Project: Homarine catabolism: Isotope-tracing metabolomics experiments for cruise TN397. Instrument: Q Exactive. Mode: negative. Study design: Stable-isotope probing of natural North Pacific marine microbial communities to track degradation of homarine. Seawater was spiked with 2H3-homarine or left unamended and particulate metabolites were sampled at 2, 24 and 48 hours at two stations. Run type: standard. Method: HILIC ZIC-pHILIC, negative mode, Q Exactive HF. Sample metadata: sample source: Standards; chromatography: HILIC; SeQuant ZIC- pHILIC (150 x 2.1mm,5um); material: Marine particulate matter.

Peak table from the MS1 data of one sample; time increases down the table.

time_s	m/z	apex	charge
719	133.040	7.1e4	-
719	135.030	6.1e4	-
719	135.067	5.9e4	-
719	166.062	5.7e4	-
719	174.078	5.2e4	-
719	183.067	5.0e4	-
719	98.035	4.6e4	-
719	151.062	4.6e4	-
719	165.078	4.5e4	-
721	226.103	8.5e4	-
721	138.030	5.3e4	-
721	110.024	4.8e4	-
722	243.018	6.1e4	-
722	265.080	4.2e4	-
723	61.027	1.0e5	-
723	99.008	5.6e4	-
725	61.115	2.1e5	-
726	128.034	2.2e5	-
726	199.170	4.5e4	-
727	66.009	3.7e5	-
727	171.067	2.3e5	-
727	108.019	1.9e5	-
727	144.066	1.8e5	-
727	175.062	1.7e5	-
727	84.019	1.3e5	-
727	134.071	9.9e4	-
727	127.050	9.0e4	-
727	146.035	7.8e4	-
727	170.045	7.1e4	-
727	162.078	4.8e4	-
727	228.036	4.7e4	-
727	174.067	4.7e4	-
728	192.911	6.1e4	-
728	93.000	4.9e4	-
729	61.003	1.7e5	-
729	268.104	4.9e4	-
730	102.055	2.1e5	-
730	191.982	1.0e5	-
730	157.011	4.8e4	-
731	88.039	4.8e5	-
731	112.985	1.6e5	-
731	337.906	4.5e4	-
733	122.035	1.9e5	-
733	61.017	1.7e5	-
733	129.030	4.3e4	-
734	118.926	7.7e4	-
735	195.905	1.1e5	-
737	132.983	3.6e5	-
738	80.011	5.3e4	-
740	61.003	1.4e5	-
740	117.928	2.2e5	-
740	114.933	1.1e5	-
740	173.046	6.0e4	-
741	152.970	5.6e4	-
742	61.027	9.1e4	-
743	122.035	2.0e5	-
743	67.029	8.4e4	-
743	184.062	5.2e4	-
744	140.046	5.9e4	-
744	162.078	4.4e4	-
745	135.970	5.2e4	-
747	98.035	4.4e4	-
748	103.039	4.8e4	-
748	108.039	4.6e4	-
748	143.071	4.4e4	-
749	124.051	1.7e5	-
749	61.017	1.4e5	-
749	61.027	9.8e4	-
749	116.034	4.8e4	-
749	166.062	4.7e4	-
750	116.071	4.9e4	-
751	134.981	1.3e5	-
751	200.041	1.1e5	-
752	110.024	4.8e4	-
752	91.039	4.3e4	-
752	142.050	4.3e4	-
752	156.942	4.3e4	-
753	122.035	2.3e5	-
753	190.073	7.0e4	-
753	158.046	6.6e4	-
753	139.050	5.5e4	-
753	185.083	5.3e4	-
754	124.052	1.5e5	-
754	76.987	7.1e4	-
754	173.046	5.5e4	-
754	119.061	5.0e4	-
754	161.083	4.8e4	-
754	210.078	4.2e4	-
755	214.081	1.0e5	-
755	662.103	9.8e4	-
755	202.073	6.7e4	-
755	151.039	4.5e4	-
757	133.984	1.1e5	-
758	113.023	5.3e4	-
759	119.024	1.0e5	-
759	89.013	7.5e4	-
759	115.029	4.5e4	-
760	61.115	2.0e5	-
760	135.970	4.5e4	-
762	112.039	3.5e5	-
762	98.035	6.3e4	-
762	84.027	5.0e4	-
762	130.050	5.0e4	-
763	86.516	1.0e5	-
763	191.975	5.5e4	-
763	117.018	1.7e5	-
763	214.021	5.4e4	-
763	134.046	4.6e4	-
764	61.036	6.3e4	-
764	164.082	4.2e4	-
766	150.959	4.3e4	-
767	558.065	1.3e5	-
767	129.030	4.9e4	-
767	201.078	4.2e4	-
768	140.046	4.4e4	-
769	149.962	4.6e4	-
769	135.030	4.2e4	-
770	66.009	2.4e5	-
770	122.035	2.0e5	-
770	76.987	8.4e4	-
770	104.024	5.1e4	-
770	120.019	4.6e4	-
772	210.986	6.3e4	-
772	110.024	4.3e4	-
773	107.037	4.6e4	-
774	199.170	4.2e4	-
777	61.001	3.5e5	-
777	165.019	4.8e4	-
777	156.942	4.8e4	-
777	93.000	4.7e4	-
779	214.081	8.5e4	-
779	192.911	4.4e4	-
779	91.039	4.2e4	-
779	128.034	4.1e4	-
781	363.079	8.8e4	-
782	108.019	1.8e5	-
782	607.078	1.5e5	-
782	61.004	9.4e4	-
782	166.062	6.1e4	-
782	92.032	6.0e4	-
782	404.105	4.1e4	-
783	122.035	3.0e5	-
783	66.008	2.7e5	-
783	135.970	6.4e4	-
783	135.030	5.8e4	-
783	108.039	5.4e4	-
783	135.067	4.7e4	-
783	138.030	4.3e4	-
784	169.000	5.0e4	-
785	628.044	5.8e4	-
786	302.534	2.4e5	-
786	207.977	8.7e4	-
786	169.992	7.1e4	-
786	78.958	6.5e4	-
786	160.062	4.4e4	-
788	237.055	1.2e5	-
788	133.059	5.4e4	-
788	183.067	4.7e4	-
788	115.003	4.6e4	-
788	150.030	4.4e4	-
788	156.056	4.1e4	-
789	96.969	3.0e5	-
789	168.990	1.7e5	-
790	94.963	4.8e4	-
791	137.940	6.8e4	-
791	143.071	4.2e4	-
793	150.959	6.7e4	-
795	221.972	2.5e5	-
796	122.024	2.9e5	-
797	166.014	7.9e4	-
797	80.011	4.4e4	-
798	221.060	3.1e5	-
798	95.979	1.9e5	-
798	73.016	4.9e4	-
798	82.960	6.2e4	-
799	76.003	8.1e4	-
799	129.030	5.1e4	-
799	164.082	4.9e4	-
799	157.011	4.2e4	-
805	122.035	2.7e5	-
805	94.004	5.5e4	-
805	142.040	4.3e4	-
806	133.051	2.9e5	-
806	76.987	1.6e5	-
806	225.089	5.9e4	-
806	132.019	4.9e4	-
806	117.045	4.7e4	-
808	140.046	6.1e4	-
808	200.094	4.2e4	-
810	229.012	2.9e5	-
810	214.081	1.0e5	-
810	61.027	8.3e4	-
810	122.975	6.2e4	-
810	103.039	4.3e4	-
811	210.078	5.2e4	-
812	99.008	4.8e4	-
813	61.017	9.3e4	-
813	160.051	9.2e4	-
813	76.003	7.2e4	-
813	135.067	4.8e4	-
